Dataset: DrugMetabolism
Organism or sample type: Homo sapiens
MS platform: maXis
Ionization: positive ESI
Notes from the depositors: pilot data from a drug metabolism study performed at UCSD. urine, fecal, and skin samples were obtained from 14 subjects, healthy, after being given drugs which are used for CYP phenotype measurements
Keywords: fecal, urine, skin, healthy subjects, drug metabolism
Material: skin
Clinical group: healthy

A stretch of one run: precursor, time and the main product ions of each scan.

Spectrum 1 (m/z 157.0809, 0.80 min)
质荷比;相对强度 (%)
99.039;13
110.065;6
111.074;9
135.942;4
139.072;4
141.034;5
142.055;7
146.961;7
152.984;7
157.079;100

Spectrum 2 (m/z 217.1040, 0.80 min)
质荷比;相对强度 (%)
95.082;7
105.028;23
115.006;9
123.108;8
142.084;6
145.019;8
158.082;7
159.074;9
170.038;6
171.133;10
173.129;8
181.083;8
186.064;5
191.110;6
197.013;8
198.036;5
199.120;7
213.981;10
217.102;100

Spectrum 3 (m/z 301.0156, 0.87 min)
质荷比;相对强度 (%)
108.064;4
121.080;5
163.979;4
167.061;4
185.083;9
186.089;28
187.094;6
204.029;4
205.040;5
219.040;7
221.058;100
222.063;7
223.059;14
225.145;4
241.991;3
253.169;4
257.981;4
258.956;4
263.110;7
273.037;3
281.122;4
281.156;4
284.145;5
299.154;4
301.013;9

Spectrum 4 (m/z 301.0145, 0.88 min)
质荷比;相对强度 (%)
111.039;5
124.067;5
140.066;4
167.065;6
169.066;3
185.081;7
186.087;21
187.096;3
190.091;4
191.022;4
204.030;3
205.040;4
219.054;3
220.048;8
221.057;100
222.063;29
223.056;34
235.005;3
277.005;4
281.120;7
284.163;5
299.154;8
301.013;25

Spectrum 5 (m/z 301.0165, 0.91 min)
质荷比;相对强度 (%)
186.092;17
204.032;4
221.059;100
222.059;6
223.057;15
283.176;3
301.013;9

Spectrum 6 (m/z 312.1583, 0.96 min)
质荷比;相对强度 (%)
105.032;9
137.136;5
149.033;10
149.056;100
157.084;6
165.981;5
167.045;7
184.095;4
191.065;6
209.064;4
216.022;5
219.064;6
244.086;6
254.116;4
266.147;7
272.988;5
275.194;4
276.125;5
285.032;4
289.017;3
292.109;4
293.151;6
293.207;6
312.159;24

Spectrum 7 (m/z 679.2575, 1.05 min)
质荷比;相对强度 (%)
211.096;4
233.080;6
322.994;4
337.105;36
337.146;4
338.111;11
365.136;100
366.144;24
367.141;9
368.142;4
376.016;4
386.995;5
387.057;3
416.870;4
426.949;5
453.006;3
457.033;4
480.109;4
502.532;5
528.907;4
548.865;4
574.437;5
587.985;5
656.995;4

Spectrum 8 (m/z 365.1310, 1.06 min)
质荷比;相对强度 (%)
175.003;2
198.948;2
209.065;2
225.105;2
233.079;11
247.998;2
267.013;1
267.078;1
315.726;2
320.132;2
321.015;2
334.760;2
362.941;2
365.135;100

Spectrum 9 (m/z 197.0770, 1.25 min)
质荷比;相对强度 (%)
95.046;8
99.038;5
123.039;10
161.141;6
164.070;8
172.951;6
176.008;12
179.068;7
180.017;7
197.079;100

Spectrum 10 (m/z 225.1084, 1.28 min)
质荷比;相对强度 (%)
124.083;6
124.123;7
136.920;8
140.979;6
149.081;7
153.960;11
166.084;8
179.067;7
202.890;7
206.079;27
225.109;100

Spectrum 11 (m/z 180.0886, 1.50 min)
质荷比;相对强度 (%)
81.064;7
85.032;7
121.096;6
125.002;8
143.122;10
144.060;9
144.102;7
148.052;10
151.071;8
157.969;5
158.067;10
171.086;100
172.943;10
173.042;7
176.870;10
180.090;57

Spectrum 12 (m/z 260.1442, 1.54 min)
质荷比;相对强度 (%)
86.094;13
90.942;11
107.080;9
118.937;10
125.096;21
126.038;8
127.002;8
130.048;15
132.100;22
143.082;19
143.103;27
161.922;15
162.086;12
171.083;51
175.976;13
178.031;11
180.092;100
184.111;10
191.066;8
217.051;12
217.077;18
219.016;9
235.084;11
242.031;8
243.029;19
243.133;8
243.174;9
244.121;23
